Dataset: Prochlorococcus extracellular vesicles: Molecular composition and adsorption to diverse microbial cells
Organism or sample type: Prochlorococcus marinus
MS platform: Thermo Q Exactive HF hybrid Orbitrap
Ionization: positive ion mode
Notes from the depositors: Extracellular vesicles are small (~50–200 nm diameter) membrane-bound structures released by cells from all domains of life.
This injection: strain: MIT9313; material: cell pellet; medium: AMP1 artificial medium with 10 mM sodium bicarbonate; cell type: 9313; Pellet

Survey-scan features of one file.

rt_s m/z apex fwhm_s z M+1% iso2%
2 91.055 4.2e6 6 - - -
2 101.096 4.1e6 6 - - -
2 101.060 2.6e6 6 - - -
2 97.029 2.4e6 6 - - -
2 81.070 2.3e6 6 - - -
2 107.049 2.0e6 6 - - -
2 97.065 1.8e6 6 - - -
2 95.086 1.6e6 6 - - -
2 121.065 1.5e6 6 1 10 -
2 111.081 1.2e6 6 - - -
2 115.112 1.2e6 6 - - -
2 107.086 1.2e6 6 - - -
2 109.101 1.1e6 6 1 12 -
2 111.044 1.1e6 6 - - -
2 135.080 1.0e6 6 - - -
2 119.086 1.0e6 6 - - -
2 93.070 9.1e5 6 - - -
3 99.081 4.4e6 6 - - -
3 113.060 1.8e6 7 - - -
4 114.074 2.0e6 5 - - -
5 179.093 4.5e6 3 - - -
5 123.079 3.4e6 3 - - -
5 84.056 2.8e6 4 - - -
5 85.040 2.4e6 4 - - -
5 112.051 1.1e6 6 - - -
6 214.089 7.6e8 3 1 11 4
6 158.027 7.4e7 3 - - -
6 231.116 3.1e7 3 1 10 -
6 141.000 2.7e7 3 - - -
6 124.087 1.8e7 5 - - -
6 212.074 1.2e7 3 - - -
6 118.065 8.4e6 3 - - -
6 163.133 5.2e6 4 1 8 -
6 100.076 2.2e6 4 - - -
6 228.069 1.2e6 4 - - -
6 210.058 9.3e5 4 - - -
6 107.071 8.6e5 6 - - -
7 87.092 5.4e6 3 - - -
7 90.092 4.1e6 3 - - -
7 97.077 3.8e6 97 - - -
7 101.071 3.4e6 3 - - -
7 111.092 3.3e6 3 - - -
7 123.055 3.1e6 4 - - -
7 113.071 1.7e6 11 - - -
7 99.056 1.2e6 153 1 4 -
7 125.071 1.2e6 7 1 5 -
7 87.056 1.0e6 6 - - -
8 126.103 2.4e6 5 - - -
8 136.062 2.2e6 32 - - -
8 122.071 1.4e6 181 - - -
8 127.087 1.1e6 23 - - -
8 140.082 1.1e6 153 1 7 -
8 103.087 8.6e5 22 - - -
22 102.128 1.4e6 91 1 6 -
102 312.041 8.9e5 74 - - -
103 265.003 1.4e6 102 - - -
104 212.095 1.5e7 9 1 8 1
104 782.508 1.3e7 7 1 44 -
104 810.539 7.4e6 7 1 44 -
104 784.523 6.9e6 7 1 39 13
104 250.988 3.5e6 103 1 2 -
104 812.554 3.2e6 7 1 40 13
104 808.524 2.2e6 7 1 46 -
104 787.464 9.3e5 7 1 42 -
105 205.079 3.9e6 5 1 12 4
106 780.493 1.5e6 6 1 43 -
112 647.459 1.0e7 6 1 47 11
112 724.507 9.1e5 7 1 49 13
112 869.557 8.6e6 8 1 61 19
112 680.480 2.1e6 6 1 42 11
112 891.527 2.1e6 8 1 71 33
112 663.454 1.7e6 6 1 42 11
112 803.560 1.0e6 7 1 56 15
112 182.140 1.0e6 19 1 10 -
113 536.438 7.5e6 9 1 42 9
113 391.284 1.6e6 5 1 27 -
113 552.433 1.5e6 8 1 57 21
113 568.428 1.4e6 8 1 51 17
113 416.228 9.3e5 6 1 24 -
114 133.076 1.7e6 8 1 8 -
117 348.202 1.7e6 6 1 17 -
117 304.175 1.6e6 5 1 16 4
117 113.060 8.8e5 5 - - -
122 243.183 1.8e6 7 2 29 -
123 316.212 5.0e6 7 1 18 2
125 210.087 1.9e6 6 1 11 -
128 346.222 2.2e6 6 1 18 2
128 207.159 1.0e6 6 1 10 -
134 171.149 9.5e5 9 1 10 -
135 216.196 2.1e7 8 1 13 1
135 205.079 1.9e7 8 1 12 5
135 164.040 1.1e6 8 1 8 -
140 476.307 1.1e6 6 1 21 -
140 116.071 9.4e5 7 - - -
140 221.170 9.0e5 7 2 24 -
140 215.125 8.6e5 6 - - -
143 432.280 2.3e6 7 1 20 -
145 388.254 3.9e6 6 1 16 3
146 334.158 3.0e6 8 1 18 4
147 179.064 8.7e6 8 1 10 4
147 344.228 7.1e6 7 1 16 2
147 248.222 1.0e6 8 1 14 -
148 349.183 2.5e6 6 1 15 -
148 327.201 1.5e6 7 1 16 -
148 192.159 8.8e6 7 1 10 -
148 305.157 3.8e6 7 1 13 -
148 242.284 1.7e6 150 1 17 -
149 300.202 7.6e6 6 1 13 -
149 283.175 4.3e6 6 1 14 2
152 302.196 2.0e7 7 1 17 2
153 239.149 1.7e7 6 1 11 2
153 261.131 1.0e7 6 1 11 -
153 209.074 6.7e6 6 1 11 5
153 256.175 6.2e6 6 1 11 -
153 221.074 5.9e6 7 1 11 5
153 277.105 1.0e6 6 - - -
155 246.206 2.3e7 8 1 14 1
155 114.092 2.6e6 7 1 7 -
155 144.982 1.7e6 114 1 4 40
156 213.033 4.8e6 5 - - -
156 321.131 1.7e6 6 1 18 -
156 177.112 1.3e6 5 - - -
157 195.123 6.7e7 5 1 9 1
157 217.105 3.0e7 5 1 9 1
157 212.149 8.4e6 5 1 10 -
157 233.078 2.2e6 5 - - -
157 130.086 1.7e6 8 - - -
158 202.180 5.8e8 5 1 12 1
158 133.076 5.4e8 4 1 9 -
158 165.048 2.5e7 9 1 8 4
158 327.073 2.0e7 8 1 18 8
158 102.092 7.3e6 5 1 4 -
158 391.010 4.6e6 10 1 18 49
158 134.073 4.0e6 4 1 9 -
158 267.996 2.3e6 10 - - -
158 178.123 2.2e6 456 - - -
158 244.263 1.5e6 5 1 13 -
158 118.053 1.4e6 5 - - -
158 388.018 1.3e6 4 1 7 -
158 118.065 1.2e6 5 - - -
158 402.212 1.2e6 4 - - -
158 229.154 1.1e6 4 - - -
158 269.994 1.0e6 12 - - -
159 132.102 1.2e7 5 1 6 -
159 173.078 6.3e6 13 1 5 -
159 525.048 3.0e6 4 1 20 -
159 180.059 8.9e5 16 - - -
160 151.096 7.1e6 10 1 7 -
160 168.123 2.5e6 10 1 5 -
160 182.140 1.3e6 42 - - -
161 181.043 4.0e6 18 1 10 5
162 141.113 7.3e7 308 1 0 -
162 158.154 2.5e6 40 1 9 -
162 149.071 1.1e6 17 1 4 -
163 142.117 4.7e6 308 - - -
163 142.111 1.1e6 308 - - -
168 83.061 7.0e6 182 - - -
194 298.097 4.3e6 35 1 11 5
196 136.062 1.1e6 38 1 6 -
198 123.055 1.9e6 16 - - -
211 171.149 1.8e6 33 1 10 -
211 144.927 1.1e6 47 - - -
211 102.128 9.4e5 281 - - -
217 167.093 1.4e6 22 1 8 -
233 150.112 1.0e6 15 1 7 -
255 260.055 9.9e5 19 1 9 7
256 222.099 1.2e7 18 1 10 -
256 244.081 4.2e6 18 1 9 -
258 150.113 3.7e6 8 1 6 -
262 252.109 1.0e6 23 1 11 -
271 194.067 9.1e5 24 1 7 -
275 88.076 1.3e6 188 1 4 -
286 276.108 2.3e6 34 1 13 -
327 137.059 1.1e6 17 1 6 -
327 136.062 6.3e7 17 1 5 -
336 202.180 1.4e6 28 - - -
359 196.083 4.1e7 21 1 8 -
361 181.059 1.2e6 21 1 6 -
362 218.065 3.2e6 22 1 8 -
362 139.098 1.6e6 25 - - -
385 120.081 1.3e6 29 1 9 -
386 168.088 7.6e6 22 1 7 -
386 166.086 1.8e6 28 1 8 -
405 100.113 2.2e6 19 - - -
406 118.123 2.9e7 14 1 7 -
426 112.051 1.4e7 19 1 4 -
426 455.189 3.4e6 14 1 21 4
426 228.098 2.2e6 18 1 10 2
427 250.080 2.1e6 19 1 10 -
442 234.077 2.7e6 84 1 7 5
442 180.052 1.1e6 21 1 6 -
444 102.055 1.6e6 19 1 4 -
445 148.097 2.7e7 19 1 7 -
447 102.092 1.6e6 19 - - -
448 171.113 6.5e6 205 1 9 -
449 132.102 9.9e6 21 1 6 -
449 186.039 8.6e6 16 1 6 -
449 222.112 3.3e6 338 - - -
449 227.065 1.6e6 17 - - -
450 141.113 8.2e7 125 1 7 -
450 164.057 2.6e7 17 1 6 -
450 112.087 6.0e6 123 - - -
450 98.072 5.9e6 343 1 4 -
450 101.071 1.7e6 73 1 5 -
450 85.077 1.5e6 74 1 4 -
450 95.061 1.5e6 450 1 6 -
450 142.111 1.3e6 124 - - -
450 122.072 1.3e6 270 - - -
450 86.097 1.3e6 15 - - -
450 140.082 1.2e6 74 - - -
450 119.082 1.0e6 5 - - -
450 103.087 9.1e5 7 - - -
450 187.108 9.0e5 19 - - -
452 104.071 2.4e6 303 1 5 -
454 182.067 2.5e7 8 1 6 -
454 97.077 3.9e6 81 - - -
454 194.118 2.4e6 86 - - -
454 110.072 1.9e6 80 1 7 -
454 124.087 1.8e6 73 - - -
454 140.045 1.5e6 8 - - -
454 130.123 1.3e6 98 - - -
454 219.134 1.2e6 13 - - -
454 136.087 8.7e5 79 - - -
455 182.140 9.0e5 22 - - -
457 299.146 1.7e6 7 1 14 -
460 156.042 5.3e6 5 - - -
460 112.087 3.5e6 5 - - -
460 288.192 1.3e6 18 1 14 -
461 257.147 3.7e7 27 - - -
462 118.418 1.7e6 6 - - -
464 118.043 9.7e5 6 - - -
464 118.129 8.7e5 4 - - -
466 121.094 9.2e5 24 - - -
470 119.084 1.1e7 25 - - -
470 117.756 2.8e6 9 - - -
470 118.419 2.8e6 7 - - -
470 199.093 2.3e6 23 - - -
470 586.402 1.5e6 13 - - -
470 329.174 1.3e6 24 - - -
470 85.077 1.1e6 5 - - -
471 352.244 1.3e7 14 1 14 -
471 469.323 4.8e6 13 1 25 -
471 564.426 1.2e6 25 1 23 -
471 246.150 1.1e6 11 2 21 -
471 118.040 9.3e5 23 - - -
472 235.165 3.7e8 17 1 11 1
472 236.162 2.2e6 18 - - -
473 118.086 3.0e9 26 1 6 -
474 273.121 2.9e6 27 - - -
474 275.145 1.2e6 20 - - -
474 83.061 2.8e6 9 - - -
474 118.043 1.1e6 18 - - -
476 374.226 1.5e6 16 - - -
477 491.305 7.9e6 19 1 24 3
477 258.192 2.5e6 28 - - -
478 118.133 9.1e5 24 - - -
481 258.151 3.9e6 27 - - -
484 140.068 1.6e7 32 1 6 -
484 176.139 4.0e6 30 - - -
484 190.155 3.0e6 5 - - -
484 108.058 1.4e6 5 - - -
484 130.123 1.2e6 48 - - -
484 112.087 2.9e6 5 - - -
488 101.071 1.3e6 7 - - -
488 85.077 1.3e6 48 - - -
488 103.087 1.1e6 8 - - -
488 140.082 1.1e6 60 - - -
490 141.113 7.3e7 67 - - -
490 178.072 1.3e6 10 1 8 -
493 124.087 1.0e6 13 - - -
495 142.117 5.0e6 62 - - -
497 95.061 9.1e5 17 - - -
497 164.067 7.9e6 45 1 3 15
497 188.071 1.1e6 20 - - -
498 205.097 1.2e6 19 1 16 -
499 101.071 1.1e6 12 - - -
500 98.072 4.5e6 68 1 5 -
500 112.087 4.1e6 44 - - -
500 123.041 3.1e6 41 - - -
500 97.077 2.5e6 52 1 5 9
500 124.087 1.2e6 38 1 9 5
500 142.111 1.2e6 60 - - -
500 110.072 1.1e6 66 - - -
500 108.058 9.5e5 8 - - -
501 268.104 2.1e6 14 1 11 -
504 222.113 3.9e6 90 1 13 -
505 171.113 5.9e6 72 - - -
507 100.113 1.3e6 28 1 6 -
507 101.071 9.8e5 25 - - -
508 83.061 4.4e6 454 - - -
508 112.051 1.1e6 15 1 6 -
511 182.067 2.1e7 13 1 6 -
511 555.172 2.2e6 7 2 66 -
511 250.988 2.1e6 50 - - -
511 223.094 1.6e6 10 1 9 -
511 566.170 1.2e6 9 1 23 -
511 154.072 1.1e6 14 1 6 -
511 158.154 4.4e6 22 1 10 -
511 234.077 1.7e6 38 1 8 -
515 103.087 8.6e5 15 - - -
515 119.082 8.6e5 5 - - -
518 152.057 9.9e5 10 1 6 -
535 182.140 9.5e5 56 - - -
536 188.054 4.9e6 12 1 6 -
536 265.045 1.2e6 12 1 16 40
536 242.284 1.2e6 105 1 19 -
536 121.051 8.7e5 13 - - -
537 198.062 2.1e6 12 1 5 -
537 389.083 1.2e6 9 1 21 50
537 101.071 9.0e5 50 - - -
537 85.077 8.9e5 12 - - -
537 166.072 2.5e8 13 1 6 -
537 167.070 4.6e6 13 1 6 -
538 165.065 1.2e6 14 - - -
539 164.057 1.2e6 16 - - -
542 189.087 1.1e6 9 1 9 -
549 220.118 1.2e6 8 1 10 -
552 213.099 1.8e6 90 - - -
555 212.095 2.5e7 143 - - -
556 240.109 1.6e6 13 1 10 -
558 214.091 1.5e6 144 - - -
559 85.077 1.1e6 21 - - -
561 178.123 4.8e6 17 1 11 -
562 95.061 1.1e6 18 1 7 -
562 198.124 1.8e7 14 1 9 -
562 154.134 4.3e6 14 1 9 -
567 116.071 1.3e7 13 1 6 -
575 194.118 2.9e6 30 1 12 -
575 154.072 4.1e7 12 1 5 -
575 136.062 1.2e6 13 1 6 -
575 85.077 1.1e6 14 1 5 -
584 104.071 2.9e6 18 1 5 -
588 136.076 1.2e6 9 1 9 -
589 182.081 4.4e6 9 1 10 -
590 719.058 3.8e6 48 1 6 -
591 338.050 4.3e6 49 - - -
591 340.047 3.5e6 50 - - -
591 444.057 2.6e6 46 - - -
591 707.076 2.0e6 46 1 7 -
591 177.043 1.4e6 49 - - -
591 393.050 1.2e6 47 - - -
592 712.068 1.6e6 40 - - -
592 285.047 1.1e6 46 - - -
592 553.059 9.9e5 24 - - -
596 713.067 2.0e7 47 1 9 80
596 711.070 1.7e7 47 - - -
596 717.061 9.4e6 47 - - -
596 709.073 8.3e6 47 - - -
596 446.054 2.9e6 45 - - -
596 336.053 2.2e6 49 - - -
596 499.057 2.0e6 39 - - -
596 448.051 1.8e6 45 - - -
596 497.060 1.6e6 38 - - -
596 342.044 1.5e6 49 - - -
596 501.054 1.4e6 41 - - -
596 179.041 1.4e6 49 - - -
596 391.053 1.3e6 46 - - -
596 721.055 1.3e6 44 - - -
596 716.061 1.2e6 41 - - -
596 552.060 1.1e6 29 - - -
596 554.057 1.0e6 29 - - -
596 442.060 9.2e5 44 - - -
598 194.010 2.3e6 64 1 13 82
599 147.076 8.0e6 7 1 6 -
600 198.011 1.4e6 83 1 8 -
600 101.071 1.4e6 13 1 4 -
602 97.077 1.0e6 13 - - -
602 182.033 3.8e6 28 1 3 48
606 124.039 1.2e6 9 - - -
607 256.081 3.3e6 12 1 12 -
608 165.132 2.0e6 21 1 3 -
608 94.046 8.9e5 32 - - -
609 495.182 4.2e7 18 - - -
609 674.261 1.6e7 17 1 29 -
610 97.077 1.2e6 5 - - -
610 274.092 9.1e5 19 1 8 -
611 175.108 9.6e5 10 1 8 -
611 122.071 9.2e5 16 1 10 -
612 657.235 5.3e7 19 1 28 7
612 496.186 9.1e6 18 1 20 -
612 148.106 8.6e6 22 1 11 1
612 477.172 1.7e6 20 1 22 6
612 676.267 1.2e6 17 - - -
613 718.288 1.8e6 19 1 30 -
613 679.217 1.6e7 20 1 28 5
613 695.190 1.5e6 18 1 31 14
614 171.113 5.0e6 68 - - -
615 104.071 5.7e6 49 1 5 1
620 154.072 1.2e6 13 1 6 -
620 85.077 8.8e5 16 - - -
621 166.072 5.3e6 13 1 7 -
621 183.075 1.4e6 10 1 7 -
624 148.097 1.5e6 11 1 6 -
625 119.090 1.9e6 69 1 7 -
625 108.058 9.9e5 14 - - -
627 277.089 2.8e7 12 1 10 2
627 272.134 5.3e6 11 1 9 2
627 316.160 3.5e6 12 1 12 3
627 255.107 2.2e6 12 1 11 2
627 293.063 1.7e6 13 1 11 8
